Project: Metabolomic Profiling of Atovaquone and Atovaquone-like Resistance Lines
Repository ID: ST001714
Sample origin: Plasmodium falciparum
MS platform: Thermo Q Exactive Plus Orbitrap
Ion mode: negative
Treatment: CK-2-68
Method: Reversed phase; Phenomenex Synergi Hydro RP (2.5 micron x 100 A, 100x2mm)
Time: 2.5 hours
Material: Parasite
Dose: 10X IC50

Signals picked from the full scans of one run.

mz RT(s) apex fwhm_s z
564.820 1193 1.7e5 6 -
476.877 1193 1.2e5 6 -
254.249 1193 1.0e5 6 -
515.332 1193 9.8e4 6 -
322.203 1193 9.5e4 13 -
516.926 1193 9.5e4 5 -
265.229 1193 6.3e5 6 1
560.826 1193 5.4e5 6 1
464.851 1193 4.5e5 6 1
504.890 1193 3.8e5 5 1
491.870 1193 2.8e5 6 1
558.829 1193 2.8e5 6 1
476.357 1193 2.7e5 8 -
468.845 1193 2.3e5 6 -
320.902 1193 2.2e5 6 -
462.854 1193 2.0e5 6 -
502.893 1193 2.0e5 5 -
453.332 1193 1.7e5 15 1
474.880 1193 1.5e5 5 -
489.873 1193 1.5e5 6 -
801.210 1193 1.3e5 5 1
656.027 1193 1.2e5 6 -
658.024 1193 1.1e5 5 -
495.864 1193 9.6e4 6 -
508.884 1194 1.2e5 6 -
337.287 1194 5.1e5 8 1
302.234 1194 4.8e5 6 1
328.250 1194 1.7e5 16 -
330.229 1195 4.8e5 7 1
328.213 1195 4.4e5 6 1
335.271 1195 2.7e5 11 1
919.231 1195 2.3e5 12 1
395.256 1195 1.9e5 8 1
250.145 1195 1.8e5 9 -
373.263 1195 1.2e5 6 -
671.570 1195 9.3e4 7 1
318.185 1196 1.7e5 6 -
654.544 1196 1.5e5 5 1
509.360 1196 1.4e5 9 -
351.302 1196 1.1e5 6 -
337.209 1196 9.6e4 8 -
324.218 1196 6.3e5 6 1
277.145 1196 3.3e5 6 1
484.412 1196 3.2e5 8 1
335.211 1196 3.1e5 8 -
453.370 1196 1.2e5 8 -
526.386 1196 1.1e5 9 -
347.234 1198 4.4e5 7 1
938.935 1198 3.2e5 5 1
446.969 1198 2.6e5 6 -
298.239 1198 1.1e5 9 -
264.197 1198 4.1e5 9 1
415.355 1198 3.6e5 6 1
479.386 1198 3.1e5 9 -
365.281 1198 2.9e5 8 1
469.465 1198 2.9e5 6 -
313.079 1198 2.7e5 5 -
463.319 1198 2.4e5 8 1
320.200 1198 2.1e5 11 -
401.258 1198 1.8e5 6 -
457.365 1198 1.6e5 12 1
263.165 1198 1.4e5 7 -
521.976 1198 1.4e5 6 -
644.961 1199 7.2e5 6 1
361.271 1199 5.3e5 6 1
592.434 1199 1.1e5 6 -
511.375 1200 1.7e5 11 1
413.198 1200 1.6e5 13 1
656.559 1200 1.5e5 10 1
301.250 1200 1.2e5 6 -
480.389 1200 1.0e5 8 -
288.218 1201 3.1e5 6 1
292.192 1201 2.8e5 6 1
332.223 1201 1.7e5 8 1
489.213 1201 9.8e4 6 -
433.346 1201 2.8e5 12 1
296.223 1201 2.7e5 12 -
451.318 1201 2.1e5 12 1
338.271 1201 1.5e5 11 -
465.298 1201 1.2e5 10 1
453.298 1202 2.4e5 7 1
329.281 1202 1.8e5 11 1
494.397 1202 1.5e5 8 1
269.212 1202 9.9e4 7 -
350.217 1202 9.5e4 5 -
448.307 1203 2.3e5 5 1
484.376 1203 2.0e5 6 1
411.323 1203 1.2e5 19 1
405.277 1203 1.0e5 25 -
424.355 1203 1.0e5 6 -
335.234 1203 9.8e4 8 -
310.239 1203 3.6e5 6 1
314.234 1203 1.7e5 6 -
281.224 1203 1.4e5 8 -
380.245 1203 1.2e5 6 -
460.332 1203 9.7e4 6 -
330.265 1204 1.0e5 6 1
411.287 1204 5.3e5 15 1
429.297 1204 2.6e5 15 1
429.370 1204 1.8e5 12 1
638.549 1204 1.1e5 5 1
556.306 1204 1.0e5 6 -
399.323 1205 3.5e5 16 1
438.359 1205 3.3e5 10 1
493.365 1205 1.7e5 6 1
405.253 1205 1.4e5 7 -
387.243 1205 1.3e5 12 -
465.370 1205 1.0e5 6 -
481.401 1205 1.0e5 6 1
533.433 1205 3.6e5 5 1
302.190 1205 2.1e5 6 1
309.255 1205 1.7e5 6 1
467.244 1205 9.2e4 8 -
340.250 1206 3.2e5 6 1
343.261 1207 6.9e5 9 1
377.258 1207 1.2e5 7 -
473.125 1207 1.0e5 6 1
401.303 1207 5.6e5 9 1
354.265 1207 4.9e5 8 1
413.104 1207 3.7e5 5 1
435.287 1207 2.8e5 9 -
361.250 1207 1.5e5 6 1
449.303 1207 1.5e5 15 -
353.281 1208 5.7e5 16 1
389.258 1208 5.0e5 8 1
371.292 1208 3.8e5 13 1
381.276 1208 2.5e5 8 1
416.277 1208 2.0e5 7 -
441.297 1208 1.8e5 8 1
485.233 1208 3.5e5 7 1
580.434 1208 1.4e5 8 1
341.281 1209 1.0e5 15 -
487.249 1210 3.3e5 7 1
494.464 1210 2.7e5 6 -
988.932 1210 2.4e5 6 1
418.293 1210 2.4e5 6 -
471.967 1210 1.9e5 6 -
444.308 1210 1.5e5 9 1
255.208 1210 1.2e5 14 -
582.449 1210 1.1e5 14 1
391.274 1210 4.9e5 7 1
546.974 1210 1.3e5 6 -
285.207 1211 1.1e5 6 -
305.176 1211 9.7e4 6 -
371.256 1211 2.2e5 11 1
407.281 1211 1.8e5 6 1
376.233 1211 1.8e5 5 -
342.229 1212 6.3e5 7 1
445.354 1212 1.8e5 20 1
443.386 1212 1.7e5 13 1
403.307 1212 1.6e5 20 1
408.276 1212 1.0e5 13 1
399.287 1213 5.5e5 8 1
288.218 1213 2.9e5 9 1
283.264 1213 2.8e5 23 1
262.181 1213 9.8e4 7 -
466.365 1213 1.3e5 7 1
375.266 1214 4.0e5 6 1
339.266 1214 1.9e5 7 1
437.339 1214 3.2e5 7 1
297.153 1214 2.1e5 7 1
465.298 1214 1.2e5 7 1
335.211 1215 1.0e5 11 -
320.224 1217 1.0e5 13 1
405.314 1217 1.5e5 18 1
465.334 1217 1.5e5 30 1
408.259 1217 1.5e5 6 -
393.349 1219 6.7e5 7 1
340.213 1219 3.4e5 6 1
280.192 1219 2.4e5 7 1
423.287 1219 1.1e5 14 1
397.308 1220 2.0e5 9 1
298.239 1220 1.3e5 7 1
409.344 1220 1.1e5 8 1
433.308 1220 1.0e5 7 1
438.359 1220 5.4e5 7 1
269.212 1220 3.9e5 8 -
254.249 1220 2.1e5 6 1
419.293 1220 1.9e5 9 1
463.301 1220 1.6e5 7 1
359.256 1221 3.9e5 7 1
518.960 1222 4.1e5 6 -
447.324 1222 1.4e5 6 1
519.462 1222 1.0e5 7 -
415.355 1223 4.2e5 7 1
471.381 1223 2.7e5 10 1
477.334 1224 1.4e5 16 1
346.260 1225 5.7e5 7 1
414.335 1225 9.4e4 7 1
401.258 1226 1.8e5 7 1
355.297 1226 5.9e5 10 1
309.175 1226 4.9e5 5 1
382.297 1226 9.3e4 7 1
427.282 1228 2.7e5 8 1
421.308 1228 1.9e5 9 1
284.223 1229 2.9e5 6 1
328.250 1229 2.8e5 7 1
389.282 1229 1.6e5 6 1
648.169 1229 9.9e4 14 1
325.287 1229 4.9e5 5 1
